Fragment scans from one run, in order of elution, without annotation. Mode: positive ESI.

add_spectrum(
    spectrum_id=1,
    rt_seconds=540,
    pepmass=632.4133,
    ms2=[(632.412, 999), (293.170, 307), (211.098, 242), (572.391, 236), (266.141, 183), (308.144, 138), (460.259, 130), (630.400, 114), (516.344, 102), (573.389, 65), (519.280, 64), (280.157, 63), (576.381, 62), (288.115, 61), (193.087, 58), (295.152, 56), (285.148, 55), (295.173, 54), (294.175, 53), (377.191, 53), (290.136, 51), (520.275, 50), (517.338, 45), (346.201, 42), (406.200, 42), (175.085, 39), (248.128, 39), (426.154, 39)]
)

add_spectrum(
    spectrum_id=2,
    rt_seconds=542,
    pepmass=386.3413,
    ms2=[(386.344, 999), (204.136, 313), (190.120, 231), (247.241, 172), (218.157, 165), (232.168, 153), (304.263, 139), (288.234, 105), (246.192, 86), (302.246, 79), (294.280, 69), (177.163, 68), (384.326, 62), (275.219, 57), (252.236, 48), (182.155, 43), (330.278, 43), (260.201, 42), (195.170, 41), (226.207, 40), (344.291, 39), (201.123, 36), (282.281, 35), (209.011, 32), (289.233, 32), (384.283, 31), (252.052, 30), (316.266, 29)]
)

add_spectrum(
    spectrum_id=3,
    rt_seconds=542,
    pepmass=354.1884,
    ms2=[(354.189, 999), (228.046, 323), (268.078, 185), (269.085, 72), (283.094, 56), (230.056, 37), (229.057, 34), (311.137, 34), (270.276, 32), (242.057, 27), (297.116, 26), (339.223, 23), (323.234, 21)]
)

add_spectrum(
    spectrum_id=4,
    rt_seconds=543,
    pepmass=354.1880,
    ms2=[(354.187, 999), (228.047, 304), (268.079, 130), (229.050, 93), (297.113, 56), (270.088, 51), (170.034, 48), (228.119, 40), (256.062, 38), (295.295, 36), (298.118, 36), (199.978, 34), (310.334, 32), (230.052, 30), (296.110, 28), (197.172, 27)]
)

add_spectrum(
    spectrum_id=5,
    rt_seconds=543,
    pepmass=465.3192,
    ms2=[(465.320, 999), (353.192, 231), (463.331, 188), (225.052, 117), (281.051, 99), (313.209, 98), (448.489, 98), (293.177, 94), (449.817, 93), (338.183, 90), (325.171, 89), (390.059, 85), (409.307, 84), (269.988, 75), (352.179, 74), (449.034, 73), (253.195, 72), (207.025, 70), (307.257, 70), (368.081, 68), (220.109, 67), (296.212, 67), (299.066, 55), (463.301, 55), (297.088, 45)]
)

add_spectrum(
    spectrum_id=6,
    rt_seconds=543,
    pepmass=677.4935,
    ms2=[(674.464, 999), (675.465, 811), (367.272, 353), (377.311, 266), (577.522, 249), (395.322, 183), (674.553, 182), (406.189, 174), (617.410, 140), (309.223, 127), (390.220, 119), (548.388, 119), (675.404, 114), (675.561, 113), (349.267, 106), (547.295, 104), (549.392, 103), (297.181, 99), (397.352, 99), (381.199, 98), (659.559, 97), (205.242, 95), (287.031, 94), (363.098, 89), (387.343, 89), (294.139, 88), (311.129, 88), (566.308, 87)]
)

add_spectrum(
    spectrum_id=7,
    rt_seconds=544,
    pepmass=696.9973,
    ms2=[(505.335, 999), (563.375, 830), (447.285, 732), (233.173, 680), (679.456, 571), (621.412, 474), (694.454, 459), (389.254, 398), (313.199, 324), (693.449, 274), (677.447, 255), (695.461, 254), (331.215, 239), (549.336, 236), (503.310, 230), (487.331, 229), (448.289, 227), (564.372, 216), (678.444, 208), (565.382, 191), (506.342, 183), (425.305, 180), (371.236, 158), (545.370, 154), (552.523, 154), (566.382, 154), (337.184, 153), (483.346, 151)]
)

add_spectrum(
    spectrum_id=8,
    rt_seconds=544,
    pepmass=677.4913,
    ms2=[(674.457, 999), (675.458, 566), (233.177, 337), (377.316, 313), (577.532, 179), (309.232, 153), (548.397, 137), (395.321, 132), (617.391, 115), (674.550, 115), (548.318, 107), (615.392, 104), (367.261, 103), (675.398, 102), (351.306, 101), (266.095, 96), (414.134, 96), (319.187, 93), (175.144, 89), (547.950, 86), (618.410, 82), (251.199, 79), (369.313, 79), (386.336, 76), (387.321, 75), (291.131, 73), (397.332, 70), (301.257, 69)]
)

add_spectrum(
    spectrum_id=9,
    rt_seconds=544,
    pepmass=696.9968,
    ms2=[(505.337, 999), (447.295, 743), (389.250, 537), (621.424, 372), (563.375, 325), (331.210, 300), (622.419, 175), (448.293, 154), (313.194, 153), (292.223, 146), (680.476, 142), (679.467, 131), (255.154, 127), (677.446, 109), (273.208, 107), (561.361, 104), (547.289, 101), (694.421, 98), (425.316, 93), (368.712, 88), (506.353, 85), (503.317, 84), (487.341, 83), (665.699, 80), (483.344, 78), (545.374, 78), (186.121, 77), (566.395, 77)]
)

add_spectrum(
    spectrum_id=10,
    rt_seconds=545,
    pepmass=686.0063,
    ms2=[(505.334, 999), (447.290, 765), (389.255, 584), (563.370, 491), (425.316, 358), (677.435, 317), (331.203, 273), (621.418, 266), (561.363, 263), (367.268, 262), (679.454, 226), (313.195, 222), (233.174, 209), (622.424, 190), (448.295, 177), (564.377, 157), (678.458, 157), (371.238, 151), (234.173, 150), (368.283, 150), (503.310, 142), (506.342, 136), (369.312, 123), (186.123, 121), (231.157, 121), (332.203, 120), (251.187, 119), (661.449, 119)]
)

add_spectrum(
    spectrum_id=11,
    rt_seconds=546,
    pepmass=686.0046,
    ms2=[(447.296, 999), (389.250, 871), (331.210, 680), (505.335, 678), (350.271, 418), (563.375, 407), (679.458, 386), (233.173, 380), (621.420, 315), (291.216, 298), (215.166, 290), (448.296, 285), (309.232, 275), (649.664, 258), (488.328, 254), (352.306, 218), (338.336, 212), (306.928, 208), (564.507, 202), (349.272, 199), (201.108, 195), (519.193, 191), (282.071, 174), (347.121, 174), (206.960, 172), (325.117, 168), (371.239, 168), (661.473, 168)]
)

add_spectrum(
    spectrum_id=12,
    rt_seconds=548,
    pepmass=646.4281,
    ms2=[(646.428, 999), (586.409, 227), (280.154, 188), (534.307, 115), (474.279, 101), (234.147, 81), (587.419, 64), (644.406, 55), (338.340, 42), (362.166, 42), (475.288, 36), (262.143, 35), (422.180, 34), (263.145, 30), (235.150, 27), (536.314, 24), (588.423, 22), (251.054, 21), (414.260, 19), (451.289, 18), (527.343, 16), (255.051, 16), (537.304, 16), (392.227, 16), (394.284, 16), (223.093, 16), (239.077, 15), (643.460, 15)]
)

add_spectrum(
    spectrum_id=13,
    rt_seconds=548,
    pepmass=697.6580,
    ms2=[(360.323, 999), (389.248, 518), (361.328, 285), (505.324, 149), (560.381, 123), (694.594, 118), (471.674, 112), (396.324, 106), (563.377, 106), (546.376, 99), (569.094, 94), (371.239, 92), (621.418, 92), (345.214, 89), (443.253, 88), (367.269, 87), (397.329, 87), (663.261, 86), (392.833, 85), (523.489, 85), (622.413, 85), (549.341, 83), (555.314, 81), (496.292, 78), (662.379, 78), (463.259, 77), (285.218, 75), (663.521, 75)]
)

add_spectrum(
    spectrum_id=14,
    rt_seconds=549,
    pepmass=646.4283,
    ms2=[(646.427, 999), (586.408, 262), (534.301, 189), (234.151, 130), (280.157, 92), (587.408, 81), (474.288, 69), (235.151, 68), (281.156, 60), (644.419, 59), (207.141, 51), (193.087, 38), (535.300, 37), (263.140, 36), (392.216, 33), (223.103, 33), (262.148, 31), (584.391, 29), (291.116, 27), (391.205, 27), (331.206, 26), (370.159, 26), (455.189, 24), (532.283, 24), (207.107, 23), (278.136, 23), (448.887, 23), (340.171, 22)]
)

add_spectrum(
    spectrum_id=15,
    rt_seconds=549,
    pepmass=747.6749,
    ms2=[(374.342, 999), (375.346, 246), (685.479, 101), (603.530, 73), (745.496, 65), (664.499, 58), (686.472, 52), (604.547, 35), (605.557, 24), (663.493, 22)]
)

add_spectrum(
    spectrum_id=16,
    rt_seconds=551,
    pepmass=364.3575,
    ms2=[(364.354, 999), (282.282, 146), (247.242, 127), (226.212, 122), (284.298, 118), (308.300, 104), (205.192, 91), (240.265, 90), (184.172, 89), (249.253, 82), (321.221, 75), (265.244, 68), (251.145, 64), (336.235, 61), (266.246, 57), (277.878, 39)]
)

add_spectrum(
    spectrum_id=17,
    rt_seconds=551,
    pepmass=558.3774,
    ms2=[(558.378, 999), (446.250, 679), (447.259, 399), (197.083, 269), (334.126, 258), (448.266, 206), (500.371, 194), (234.116, 190), (335.127, 158), (236.130, 138), (272.127, 108), (402.266, 79), (199.096, 77), (277.157, 74), (254.140, 73), (207.105, 72), (290.142, 56), (498.349, 55), (239.055, 53), (169.091, 45), (301.057, 43), (386.228, 43), (179.111, 42), (229.042, 42), (249.070, 42), (413.266, 42), (337.150, 41), (255.152, 41)]
)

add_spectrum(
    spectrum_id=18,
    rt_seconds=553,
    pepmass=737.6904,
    ms2=[(364.358, 999), (374.340, 390), (365.361, 290), (375.343, 92), (400.354, 57), (720.524, 41), (366.361, 29), (362.156, 29), (735.496, 28), (376.347, 27), (593.381, 27), (268.165, 25), (734.457, 23), (396.311, 20)]
)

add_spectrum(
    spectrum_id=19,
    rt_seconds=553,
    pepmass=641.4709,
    ms2=[(298.163, 999), (280.153, 882), (477.323, 519), (262.141, 405), (234.150, 358), (478.324, 321), (216.138, 273), (472.260, 164), (529.324, 150), (299.173, 148), (234.023, 144), (260.128, 135), (283.158, 134), (584.385, 122), (324.145, 121), (584.422, 120), (245.142, 116), (417.206, 116), (244.130, 115), (235.147, 108), (479.316, 107), (329.184, 103), (281.158, 101), (503.150, 101), (189.140, 97), (217.134, 95), (206.153, 93), (278.138, 93)]
)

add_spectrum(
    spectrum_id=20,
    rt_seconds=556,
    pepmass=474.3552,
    ms2=[(474.355, 999), (362.230, 624), (363.231, 111), (269.127, 24), (211.091, 22), (364.354, 22), (398.267, 21), (472.341, 21), (268.112, 19), (197.084, 18), (318.217, 17), (232.091, 16), (453.317, 15), (250.111, 14), (471.474, 14), (471.332, 14), (472.482, 14), (361.215, 13)]
)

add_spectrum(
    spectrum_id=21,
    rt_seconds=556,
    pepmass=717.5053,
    ms2=[(389.249, 999), (447.294, 842), (575.511, 815), (505.332, 709), (577.514, 704), (621.416, 613), (563.378, 599), (233.179, 562), (429.282, 485), (578.531, 324), (506.338, 308), (387.236, 274), (622.417, 273), (448.294, 263), (545.361, 234), (679.494, 234), (175.131, 222), (215.164, 221), (367.263, 202), (620.395, 202), (564.376, 189), (593.385, 186), (349.252, 174), (313.203, 173), (576.497, 157), (445.269, 155), (623.435, 155), (603.413, 149)]
)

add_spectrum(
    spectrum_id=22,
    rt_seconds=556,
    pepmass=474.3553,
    ms2=[(474.355, 999), (362.229, 443), (363.231, 138), (250.105, 96), (232.102, 37), (186.021, 18), (215.066, 17), (413.264, 17), (187.103, 17), (391.321, 14), (184.166, 14), (364.359, 13), (414.270, 13), (433.320, 13), (453.019, 12), (168.994, 12), (200.041, 12), (308.304, 12), (364.242, 11), (252.120, 10), (197.082, 10), (471.372, 10), (393.297, 9)]
)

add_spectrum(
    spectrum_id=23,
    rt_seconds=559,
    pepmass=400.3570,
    ms2=[(400.356, 999), (232.176, 228), (204.144, 175), (316.264, 169), (271.283, 164), (261.249, 149), (330.270, 136), (224.195, 125), (205.130, 118), (172.989, 109), (189.161, 109), (318.272, 107), (371.181, 107), (296.299, 101), (218.149, 98), (395.480, 82), (383.323, 78), (356.202, 64), (313.181, 40)]
)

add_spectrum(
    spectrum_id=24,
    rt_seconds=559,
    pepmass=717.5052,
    ms2=[(577.516, 999), (575.503, 925), (364.357, 855), (352.360, 530), (365.356, 480), (578.530, 445), (389.253, 407), (563.376, 357), (447.298, 345), (505.332, 343), (621.418, 317), (413.269, 301), (576.501, 272), (563.496, 248), (353.361, 213), (506.328, 194), (622.424, 186), (679.459, 177), (659.460, 134), (167.992, 131), (564.378, 130), (561.356, 119), (255.147, 114), (233.177, 113), (454.209, 111), (435.492, 110), (547.369, 108), (371.245, 107)]
)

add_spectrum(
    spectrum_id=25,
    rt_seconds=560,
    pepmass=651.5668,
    ms2=[(369.312, 999), (351.301, 796), (370.316, 307), (333.289, 272), (352.290, 269), (387.322, 263), (237.222, 245), (397.340, 232), (651.569, 210), (353.290, 208), (414.273, 177), (426.212, 177), (538.332, 164), (254.245, 152), (219.217, 132), (388.325, 119), (633.553, 105), (312.330, 102), (398.357, 100), (303.209, 89), (648.433, 87), (272.203, 87), (395.330, 85), (223.141, 81), (371.300, 81), (306.271, 75), (464.263, 75), (203.108, 74)]
)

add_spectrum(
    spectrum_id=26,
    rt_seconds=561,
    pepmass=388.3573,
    ms2=[(388.360, 999), (271.239, 303), (224.197, 180), (289.251, 151), (318.291, 138), (189.166, 133), (205.195, 126), (306.278, 121), (223.074, 115), (196.166, 111), (276.844, 100), (312.327, 95), (320.292, 95), (210.181, 93), (280.786, 93), (307.171, 92), (307.303, 83), (385.281, 80), (243.171, 78), (168.140, 77), (225.048, 77), (247.243, 77), (272.240, 70), (291.267, 63), (284.290, 49)]
)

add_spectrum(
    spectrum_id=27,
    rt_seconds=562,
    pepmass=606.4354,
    ms2=[(276.156, 999), (322.162, 650), (336.180, 581), (235.130, 464), (258.147, 428), (277.163, 373), (606.440, 306), (434.295, 276), (364.176, 273), (337.189, 175), (489.379, 164), (494.318, 150), (495.315, 144), (365.179, 140), (190.120, 135), (217.141, 117), (559.457, 109), (560.453, 109), (295.151, 107), (547.294, 106), (218.130, 99), (304.156, 99), (521.339, 98), (172.121, 97), (257.225, 97), (382.188, 97), (351.261, 96), (260.957, 94)]
)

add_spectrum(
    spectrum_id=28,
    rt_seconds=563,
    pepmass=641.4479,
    ms2=[(477.318, 999), (478.320, 258), (281.135, 210), (641.440, 106), (317.188, 103), (335.193, 101), (235.139, 93), (418.296, 75), (479.322, 64), (365.211, 55), (388.248, 54), (639.393, 52), (270.157, 51), (582.403, 49), (469.293, 48), (348.259, 47), (495.816, 47), (413.215, 45), (392.288, 44), (251.131, 41), (263.131, 40), (417.319, 40), (221.082, 39), (363.262, 39), (450.280, 39), (205.172, 37), (477.177, 37), (618.412, 36)]
)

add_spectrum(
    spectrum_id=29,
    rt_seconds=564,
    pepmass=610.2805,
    ms2=[(295.205, 999), (296.209, 244), (356.113, 166), (610.281, 154), (217.158, 85), (554.220, 61), (443.295, 59), (276.158, 57), (323.168, 49), (281.154, 45), (277.162, 40), (607.431, 40), (444.297, 31), (435.290, 26), (357.116, 25), (322.171, 23), (189.127, 23), (434.292, 23), (297.208, 21), (358.114, 21), (218.124, 21)]
)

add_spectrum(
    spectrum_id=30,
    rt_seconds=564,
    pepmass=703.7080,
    ms2=[(352.356, 999), (353.362, 290), (270.276, 197), (563.509, 79), (350.347, 35), (700.479, 31), (435.330, 31), (199.969, 30), (345.019, 28), (564.509, 26), (571.195, 25), (333.161, 24), (353.233, 24), (271.289, 22), (613.376, 22), (410.337, 21), (224.853, 21), (587.401, 20)]
)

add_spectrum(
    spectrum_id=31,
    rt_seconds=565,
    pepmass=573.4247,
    ms2=[(573.423, 999), (461.297, 263), (177.086, 258), (359.229, 166), (462.296, 127), (331.234, 112), (332.240, 100), (463.312, 76), (194.126, 74), (299.215, 61), (337.227, 61), (470.357, 58), (195.066, 57), (275.214, 57), (267.153, 54), (241.079, 48), (236.009, 45), (262.075, 44), (249.099, 43), (237.114, 42), (331.166, 42), (378.244, 41), (248.084, 38), (220.097, 37), (407.196, 37), (221.043, 36), (295.121, 36), (464.270, 36)]
)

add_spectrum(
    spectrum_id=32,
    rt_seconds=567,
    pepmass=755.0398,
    ms2=[(505.336, 999), (447.292, 926), (389.253, 592), (679.455, 465), (563.381, 334), (233.170, 285), (617.551, 265), (695.524, 254), (737.498, 243), (622.422, 218), (621.421, 216), (738.493, 207), (313.195, 203), (448.295, 203), (680.465, 193), (436.234, 190), (564.376, 177), (299.108, 174), (487.319, 170), (387.235, 165), (503.322, 164), (380.174, 158), (735.475, 149), (697.522, 135), (204.158, 134), (603.446, 134), (711.958, 132), (511.282, 127)]
)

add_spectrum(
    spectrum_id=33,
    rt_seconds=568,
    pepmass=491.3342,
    ms2=[(491.336, 999), (379.210, 567), (241.195, 273), (377.190, 141), (378.182, 121), (380.210, 121), (278.158, 113), (250.186, 103), (222.973, 102), (417.374, 100), (471.340, 99), (368.812, 95), (414.761, 93), (273.902, 90), (251.172, 88), (409.129, 86), (242.194, 84), (368.303, 84), (180.080, 82), (381.225, 82), (323.110, 81), (265.057, 80), (212.147, 75), (203.119, 74), (279.188, 73), (489.415, 73), (269.032, 72), (321.203, 71)]
)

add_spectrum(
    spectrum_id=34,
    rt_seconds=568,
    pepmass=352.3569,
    ms2=[(270.278, 999), (199.969, 370), (352.355, 107), (284.285, 101), (165.982, 64), (228.230, 63), (284.357, 60), (207.015, 53), (304.876, 43), (186.187, 42), (271.287, 38), (200.970, 35), (350.245, 31)]
)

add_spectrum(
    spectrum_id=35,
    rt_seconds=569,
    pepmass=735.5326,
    ms2=[(719.519, 999), (720.519, 844), (591.553, 445), (233.176, 277), (563.511, 273), (733.558, 270), (733.612, 238), (733.519, 233), (695.525, 214), (733.717, 209), (256.966, 201), (369.176, 201), (579.346, 199), (733.469, 185), (426.319, 179), (237.076, 170), (617.632, 170), (167.995, 168), (271.157, 166), (652.409, 163), (577.489, 161), (309.227, 157), (368.187, 157), (594.368, 157), (594.550, 157), (367.351, 155), (592.556, 155), (416.326, 153)]
)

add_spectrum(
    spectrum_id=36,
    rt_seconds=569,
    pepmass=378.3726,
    ms2=[(378.376, 999), (279.266, 207), (296.292, 202), (261.263, 161), (199.773, 146), (233.114, 127), (226.214, 116), (240.227, 99), (311.172, 94), (345.240, 77), (184.170, 67), (339.330, 59), (323.279, 51)]
)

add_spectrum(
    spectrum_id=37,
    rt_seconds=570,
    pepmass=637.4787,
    ms2=[(381.278, 999), (223.144, 833), (363.262, 546), (269.151, 468), (465.333, 332), (353.211, 323), (423.283, 318), (335.204, 259), (553.419, 237), (577.451, 233), (525.347, 183), (637.484, 175), (251.139, 171), (252.143, 164), (466.324, 161), (395.292, 156), (270.152, 149), (441.296, 149), (382.273, 136), (234.108, 133), (442.299, 133), (205.142, 130), (353.281, 122), (224.142, 107), (206.115, 104), (396.294, 100), (635.340, 100), (424.285, 96)]
)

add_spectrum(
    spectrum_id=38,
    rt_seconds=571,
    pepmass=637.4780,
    ms2=[(381.275, 999), (353.203, 613), (223.143, 586), (269.150, 582), (553.425, 500), (423.288, 467), (441.295, 410), (465.328, 388), (363.259, 338), (466.337, 320), (354.213, 308), (424.289, 277), (637.475, 255), (577.464, 223), (251.138, 198), (229.119, 175), (224.137, 167), (311.161, 167), (395.292, 158), (554.429, 148), (330.180, 146), (578.454, 144), (396.288, 142), (329.175, 133), (335.278, 129), (382.279, 126), (553.465, 123), (206.121, 119)]
)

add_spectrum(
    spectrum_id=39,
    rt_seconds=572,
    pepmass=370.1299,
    ms2=[(199.966, 999), (314.067, 167), (201.962, 112), (200.970, 109), (313.059, 89), (165.980, 53), (285.297, 52), (284.291, 48), (166.982, 47), (165.999, 45), (200.008, 38), (285.008, 38), (229.039, 36), (281.053, 36), (324.325, 31), (258.018, 30), (223.987, 30), (303.203, 29), (293.278, 28), (206.986, 27), (202.030, 26), (368.254, 25), (368.279, 25), (311.254, 23), (280.089, 23), (361.163, 22), (201.005, 22), (328.132, 22)]
)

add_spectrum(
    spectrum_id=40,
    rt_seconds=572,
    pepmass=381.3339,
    ms2=[(379.228, 999), (364.203, 548), (321.149, 298), (363.197, 207), (381.332, 200), (378.214, 187), (222.121, 165), (216.084, 140), (323.164, 122), (379.359, 118), (251.167, 104), (279.089, 94), (365.199, 94), (296.206, 90), (322.147, 85), (221.115, 76), (211.051, 71), (266.183, 69), (226.164, 67), (320.145, 64), (298.212, 64), (250.156, 62), (346.245, 62), (299.134, 60), (257.125, 58), (323.280, 56), (178.086, 55), (281.143, 52)]
)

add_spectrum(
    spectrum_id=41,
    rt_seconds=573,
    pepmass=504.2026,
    ms2=[(251.046, 999), (191.141, 229), (252.045, 204), (504.203, 111), (393.228, 104), (206.095, 90), (231.049, 74), (275.033, 74), (356.108, 72), (461.229, 70), (248.998, 69), (169.989, 68), (357.107, 68), (409.269, 67), (445.385, 64), (401.300, 59), (278.149, 57), (331.092, 55), (334.207, 53), (392.089, 52), (343.239, 51), (369.193, 50), (298.046, 50), (220.122, 49), (309.267, 48), (332.100, 48), (175.112, 47), (339.182, 43)]
)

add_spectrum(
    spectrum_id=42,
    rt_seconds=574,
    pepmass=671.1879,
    ms2=[(504.202, 999), (505.205, 261), (506.206, 120), (330.098, 56), (191.142, 48), (356.112, 32), (399.269, 29), (331.101, 24), (295.205, 24), (448.142, 23), (507.204, 23)]
)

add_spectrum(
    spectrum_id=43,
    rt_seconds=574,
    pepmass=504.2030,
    ms2=[(251.047, 999), (252.051, 286), (390.218, 186), (191.142, 165), (377.197, 154), (224.120, 152), (388.740, 146), (402.245, 135), (504.207, 134), (356.111, 131), (240.115, 128), (205.015, 125), (227.136, 125), (206.012, 122), (285.188, 121), (332.092, 117), (336.191, 117), (418.380, 112), (501.668, 112), (419.377, 108), (428.238, 107), (278.093, 102), (253.053, 99), (352.231, 99), (419.193, 98), (463.161, 97), (375.216, 95), (337.113, 94)]
)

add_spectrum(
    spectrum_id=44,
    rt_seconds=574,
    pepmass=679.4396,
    ms2=[(679.438, 999), (239.092, 528), (677.440, 354), (619.422, 211), (257.101, 188), (620.422, 154), (237.079, 133), (221.083, 123), (505.273, 105), (193.085, 96), (395.322, 92), (352.309, 82), (240.099, 74), (379.348, 68), (396.325, 62), (378.311, 60), (421.273, 60), (565.296, 59), (367.226, 57), (359.300, 56), (196.107, 56), (334.318, 55), (195.105, 55), (414.333, 54), (314.184, 53), (321.281, 53), (394.160, 53), (466.952, 53)]
)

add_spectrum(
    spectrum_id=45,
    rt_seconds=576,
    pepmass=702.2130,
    ms2=[(355.070, 999), (299.063, 497), (359.029, 428), (285.008, 336), (225.044, 270), (356.070, 270), (223.064, 242), (341.019, 196), (429.082, 181), (563.501, 137), (266.995, 117), (371.237, 117), (373.081, 114), (357.065, 112), (281.051, 110), (301.061, 96), (360.028, 86), (287.007, 73), (361.030, 72), (207.029, 70), (417.234, 60), (564.505, 59), (372.107, 58), (371.103, 52), (374.076, 50), (268.008, 49), (372.244, 49), (219.213, 48)]
)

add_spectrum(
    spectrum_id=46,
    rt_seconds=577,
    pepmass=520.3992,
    ms2=[(250.144, 999), (296.150, 340), (520.400, 290), (191.108, 253), (278.137, 217), (232.133, 217), (408.275, 193), (251.149, 142), (209.117, 94), (251.045, 85), (297.153, 72), (190.124, 59), (192.109, 59), (219.100, 53), (210.121, 52), (252.150, 52), (377.188, 51), (409.280, 40), (237.112, 35), (233.132, 32), (177.090, 30), (260.131, 30), (208.129, 30), (254.136, 29), (299.070, 26), (279.143, 24), (214.121, 22), (238.114, 22)]
)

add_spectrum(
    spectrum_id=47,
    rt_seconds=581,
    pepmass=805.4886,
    ms2=[(527.304, 999), (415.174, 886), (471.236, 740), (528.303, 391), (563.221, 277), (472.243, 259), (416.176, 209), (731.420, 144), (620.290, 117), (732.423, 110), (619.298, 102), (417.190, 83), (284.299, 78), (675.373, 69), (803.530, 63), (219.168, 60), (379.225, 59), (441.294, 57), (676.375, 57), (802.547, 55), (583.354, 53), (365.196, 52), (581.227, 48), (529.318, 47), (564.240, 47), (565.234, 46), (675.341, 44), (278.150, 43)]
)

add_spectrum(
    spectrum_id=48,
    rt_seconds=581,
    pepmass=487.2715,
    ms2=[(219.173, 999), (380.200, 881), (485.269, 749), (484.274, 649), (237.129, 432), (366.365, 392), (319.058, 346), (366.399, 325), (251.057, 318), (480.762, 314), (207.104, 307), (381.199, 293), (208.107, 282), (344.150, 282), (359.794, 278), (233.202, 260), (278.164, 260), (408.780, 253), (354.129, 246), (427.075, 246), (364.112, 228), (205.125, 214), (439.368, 210), (290.066, 193), (258.091, 185), (431.255, 182), (407.214, 171), (476.164, 161)]
)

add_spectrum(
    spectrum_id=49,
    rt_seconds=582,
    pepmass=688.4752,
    ms2=[(688.475, 999), (628.451, 352), (686.461, 229), (251.090, 182), (308.148, 112), (629.457, 83), (576.347, 79), (516.325, 72), (572.386, 57), (630.461, 48), (574.335, 47), (309.155, 46), (626.436, 39), (253.105, 34), (244.134, 34), (632.449, 32), (404.196, 24), (519.292, 23), (577.346, 22), (575.335, 20), (610.466, 20), (262.147, 20), (305.170, 19), (252.098, 18), (519.414, 17), (332.157, 17), (217.148, 16), (326.167, 16)]
)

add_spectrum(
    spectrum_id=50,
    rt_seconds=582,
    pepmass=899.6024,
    ms2=[(899.601, 999), (219.173, 190), (220.175, 61), (601.509, 41), (287.162, 39), (682.449, 32), (603.525, 27), (842.579, 26), (843.522, 23), (897.562, 23), (509.012, 22), (448.201, 21), (389.182, 21), (366.390, 21), (617.522, 21), (406.180, 21), (203.139, 20), (493.243, 20), (625.370, 19), (896.756, 19), (557.040, 18), (597.315, 18), (753.511, 18), (382.205, 17), (744.468, 17), (576.495, 17), (219.206, 17), (366.275, 17)]
)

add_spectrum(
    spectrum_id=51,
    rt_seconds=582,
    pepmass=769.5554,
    ms2=[(334.167, 999), (352.170, 404), (332.148, 250), (366.372, 245), (288.162, 231), (306.168, 197), (260.159, 186), (404.384, 181), (335.168, 155), (316.153, 153), (408.232, 130), (350.172, 89), (367.376, 88), (421.262, 86), (353.181, 81), (524.314, 77), (605.413, 75), (426.246, 71), (714.490, 67), (195.009, 63), (710.507, 62), (268.142, 61), (362.237, 60), (270.147, 58), (345.202, 55), (394.189, 55), (767.134, 55), (658.418, 54)]
)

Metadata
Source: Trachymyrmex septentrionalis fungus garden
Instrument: maXis
Run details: extract: dichloromethane/methanol; material: fungus garden; method: C18 reversed phase, ESI, maXis Q-TOF
Data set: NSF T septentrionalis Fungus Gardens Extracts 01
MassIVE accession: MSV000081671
